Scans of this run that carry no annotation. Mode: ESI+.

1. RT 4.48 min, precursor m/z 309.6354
<pre>
1) Masse 299.903 Int. 53
2) Masse 298.822 Int. 59
3) Masse 291.089 Int. 60
4) Masse 290.929 Int. 66
5) Masse 283.162 Int. 78
6) Masse 276.904 Int. 91
7) Masse 273.957 Int. 78
8) Masse 272.954 Int. 60
9) Masse 260.909 Int. 71
10) Masse 252.923 Int. 59
11) Masse 246.886 Int. 60
12) Masse 244.131 Int. 100
13) Masse 243.909 Int. 65
14) Masse 242.921 Int. 59
15) Masse 239.018 Int. 74
16) Masse 216.179 Int. 57
17) Masse 203.918 Int. 87
18) Masse 197.102 Int. 72
19) Masse 184.132 Int. 81
20) Masse 159.063 Int. 63
21) Masse 97.997 Int. 57
22) Masse 63.947 Int. 74
</pre>

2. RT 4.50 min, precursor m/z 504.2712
<pre>
1) Masse 486.257 Int. 79
2) Masse 476.812 Int. 85
3) Masse 448.861 Int. 71
4) Masse 444.833 Int. 79
5) Masse 428.965 Int. 66
6) Masse 428.841 Int. 67
7) Masse 393.823 Int. 93
8) Masse 384.895 Int. 79
9) Masse 377.876 Int. 100
10) Masse 366.244 Int. 93
11) Masse 364.340 Int. 97
12) Masse 352.864 Int. 69
13) Masse 332.933 Int. 81
14) Masse 330.882 Int. 79
15) Masse 329.884 Int. 71
16) Masse 292.897 Int. 72
17) Masse 282.106 Int. 64
18) Masse 256.023 Int. 69
19) Masse 226.155 Int. 74
20) Masse 202.214 Int. 67
21) Masse 169.906 Int. 72
22) Masse 103.069 Int. 85
</pre>

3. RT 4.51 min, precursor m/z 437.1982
<pre>
1) Masse 398.832 Int. 66
2) Masse 395.925 Int. 68
3) Masse 369.850 Int. 89
4) Masse 342.859 Int. 75
5) Masse 339.398 Int. 70
6) Masse 335.139 Int. 71
7) Masse 334.852 Int. 71
8) Masse 334.819 Int. 70
9) Masse 330.853 Int. 75
10) Masse 328.325 Int. 73
11) Masse 310.882 Int. 80
12) Masse 303.127 Int. 75
13) Masse 302.841 Int. 64
14) Masse 298.925 Int. 66
15) Masse 284.879 Int. 79
16) Masse 280.924 Int. 68
17) Masse 268.223 Int. 68
18) Masse 257.862 Int. 87
19) Masse 222.150 Int. 77
20) Masse 197.200 Int. 84
21) Masse 183.081 Int. 84
22) Masse 174.946 Int. 100
</pre>

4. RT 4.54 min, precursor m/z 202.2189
<pre>
1) Masse 195.987 Int. 25
2) Masse 194.908 Int. 21
3) Masse 183.994 Int. 27
4) Masse 177.977 Int. 21
5) Masse 176.979 Int. 74
6) Masse 175.966 Int. 17
7) Masse 174.982 Int. 29
8) Masse 171.963 Int. 17
9) Masse 161.971 Int. 19
10) Masse 158.986 Int. 26
11) Masse 158.968 Int. 19
12) Masse 156.973 Int. 21
13) Masse 150.952 Int. 24
14) Masse 142.984 Int. 28
15) Masse 140.958 Int. 100
16) Masse 138.959 Int. 30
17) Masse 136.960 Int. 27
18) Masse 131.974 Int. 16
19) Masse 131.080 Int. 25
20) Masse 127.945 Int. 24
21) Masse 122.951 Int. 20
22) Masse 65.883 Int. 23
</pre>

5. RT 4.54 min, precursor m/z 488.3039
<pre>
1) Masse 488.297 Int. 100
2) Masse 470.285 Int. 11
3) Masse 466.192 Int. 6
4) Masse 450.256 Int. 6
5) Masse 431.266 Int. 8
6) Masse 422.689 Int. 7
7) Masse 416.902 Int. 6
8) Masse 413.266 Int. 24
9) Masse 394.384 Int. 6
10) Masse 391.840 Int. 6
11) Masse 391.085 Int. 6
12) Masse 382.378 Int. 6
13) Masse 380.385 Int. 9
14) Masse 372.885 Int. 7
15) Masse 361.018 Int. 7
16) Masse 341.902 Int. 6
17) Masse 341.865 Int. 6
18) Masse 323.346 Int. 8
19) Masse 308.943 Int. 7
20) Masse 296.256 Int. 8
21) Masse 246.246 Int. 6
22) Masse 131.081 Int. 7
</pre>

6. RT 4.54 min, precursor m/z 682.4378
<pre>
1) Masse 640.351 Int. 9
2) Masse 621.745 Int. 9
3) Masse 588.860 Int. 11
4) Masse 558.794 Int. 11
5) Masse 551.249 Int. 8
6) Masse 519.281 Int. 10
7) Masse 512.820 Int. 15
8) Masse 490.326 Int. 10
9) Masse 489.296 Int. 10
10) Masse 481.200 Int. 12
11) Masse 480.785 Int. 9
12) Masse 445.118 Int. 8
13) Masse 439.204 Int. 19
14) Masse 438.201 Int. 26
15) Masse 437.194 Int. 100
16) Masse 428.858 Int. 8
17) Masse 423.929 Int. 9
18) Masse 407.988 Int. 11
19) Masse 342.178 Int. 10
20) Masse 317.223 Int. 10
21) Masse 300.134 Int. 9
22) Masse 280.911 Int. 11
</pre>

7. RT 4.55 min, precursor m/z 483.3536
<pre>
1) Masse 446.949 Int. 38
2) Masse 412.285 Int. 90
3) Masse 400.450 Int. 35
4) Masse 392.868 Int. 41
5) Masse 387.192 Int. 38
6) Masse 384.399 Int. 45
7) Masse 361.963 Int. 30
8) Masse 349.070 Int. 32
9) Masse 337.247 Int. 100
10) Masse 329.285 Int. 35
11) Masse 319.268 Int. 32
12) Masse 312.259 Int. 40
13) Masse 301.203 Int. 31
14) Masse 289.151 Int. 31
15) Masse 269.231 Int. 36
16) Masse 241.173 Int. 36
17) Masse 235.135 Int. 35
18) Masse 180.002 Int. 35
19) Masse 161.089 Int. 31
20) Masse 158.074 Int. 39
21) Masse 129.104 Int. 47
22) Masse 105.074 Int. 33
</pre>

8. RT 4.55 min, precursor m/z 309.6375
<pre>
1) Masse 307.263 Int. 43
2) Masse 307.162 Int. 45
3) Masse 300.899 Int. 66
4) Masse 294.914 Int. 100
5) Masse 286.977 Int. 52
6) Masse 286.939 Int. 44
7) Masse 286.886 Int. 43
8) Masse 276.912 Int. 46
9) Masse 269.923 Int. 52
10) Masse 258.051 Int. 44
11) Masse 254.870 Int. 47
12) Masse 253.129 Int. 49
13) Masse 251.890 Int. 46
14) Masse 249.192 Int. 53
15) Masse 249.085 Int. 48
16) Masse 236.904 Int. 44
17) Masse 223.037 Int. 61
18) Masse 212.916 Int. 44
19) Masse 199.140 Int. 48
20) Masse 129.855 Int. 46
21) Masse 113.064 Int. 76
22) Masse 96.086 Int. 42
</pre>

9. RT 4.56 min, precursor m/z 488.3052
<pre>
1) Masse 488.299 Int. 100
2) Masse 479.395 Int. 8
3) Masse 472.291 Int. 7
4) Masse 470.293 Int. 14
5) Masse 447.863 Int. 8
6) Masse 428.851 Int. 11
7) Masse 414.271 Int. 10
8) Masse 413.264 Int. 12
9) Masse 412.288 Int. 6
10) Masse 402.315 Int. 7
11) Masse 386.880 Int. 8
12) Masse 377.169 Int. 9
13) Masse 368.874 Int. 6
14) Masse 366.202 Int. 9
15) Masse 360.678 Int. 6
16) Masse 351.393 Int. 8
17) Masse 333.866 Int. 6
18) Masse 332.871 Int. 9
19) Masse 296.246 Int. 7
20) Masse 286.944 Int. 9
21) Masse 248.063 Int. 8
22) Masse 210.142 Int. 8
</pre>

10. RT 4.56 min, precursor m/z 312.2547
<pre>
1) Masse 312.252 Int. 75
2) Masse 294.917 Int. 100
3) Masse 289.919 Int. 36
4) Masse 277.902 Int. 28
5) Masse 276.912 Int. 28
6) Masse 273.135 Int. 29
7) Masse 259.898 Int. 28
8) Masse 258.924 Int. 31
9) Masse 258.899 Int. 45
10) Masse 250.915 Int. 31
11) Masse 242.921 Int. 26
12) Masse 239.908 Int. 29
13) Masse 236.914 Int. 31
14) Masse 232.899 Int. 29
15) Masse 224.114 Int. 27
16) Masse 215.890 Int. 30
17) Masse 198.966 Int. 29
18) Masse 180.932 Int. 37
19) Masse 171.113 Int. 31
20) Masse 161.026 Int. 36
21) Masse 136.070 Int. 29
22) Masse 97.995 Int. 31
</pre>

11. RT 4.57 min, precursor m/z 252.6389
<pre>
1) Masse 238.902 Int. 15
2) Masse 236.963 Int. 17
3) Masse 235.949 Int. 23
4) Masse 234.950 Int. 100
5) Masse 232.932 Int. 17
6) Masse 231.148 Int. 21
7) Masse 230.921 Int. 15
8) Masse 217.931 Int. 15
9) Masse 216.936 Int. 46
10) Masse 212.954 Int. 17
11) Masse 204.933 Int. 16
12) Masse 200.163 Int. 16
13) Masse 198.928 Int. 22
14) Masse 184.094 Int. 17
15) Masse 176.938 Int. 15
16) Masse 176.090 Int. 15
17) Masse 149.132 Int. 18
18) Masse 145.099 Int. 15
19) Masse 138.960 Int. 16
20) Masse 122.110 Int. 19
21) Masse 105.066 Int. 15
22) Masse 97.995 Int. 16
</pre>

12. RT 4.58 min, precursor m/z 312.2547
<pre>
1) Masse 299.906 Int. 67
2) Masse 294.923 Int. 99
3) Masse 294.826 Int. 55
4) Masse 290.899 Int. 46
5) Masse 281.124 Int. 54
6) Masse 276.908 Int. 100
7) Masse 259.894 Int. 47
8) Masse 258.893 Int. 67
9) Masse 248.940 Int. 60
10) Masse 242.899 Int. 61
11) Masse 232.920 Int. 49
12) Masse 227.902 Int. 62
13) Masse 219.033 Int. 61
14) Masse 215.895 Int. 69
15) Masse 214.932 Int. 56
16) Masse 214.911 Int. 52
17) Masse 196.148 Int. 52
18) Masse 167.040 Int. 53
19) Masse 159.118 Int. 63
20) Masse 156.973 Int. 52
21) Masse 137.065 Int. 59
22) Masse 117.995 Int. 51
</pre>

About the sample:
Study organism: Bryozoan and Tunicates
MS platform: maXis
Study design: Extracts of bryozoan and tunicate invertebrates from a reef were profiled by UPLC-MS/MS for molecular networking.
Preparation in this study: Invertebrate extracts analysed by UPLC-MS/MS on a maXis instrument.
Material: invertebrate extract (bryozoan or tunicate)
Method: UPLC-MS/MS, maXis
Title: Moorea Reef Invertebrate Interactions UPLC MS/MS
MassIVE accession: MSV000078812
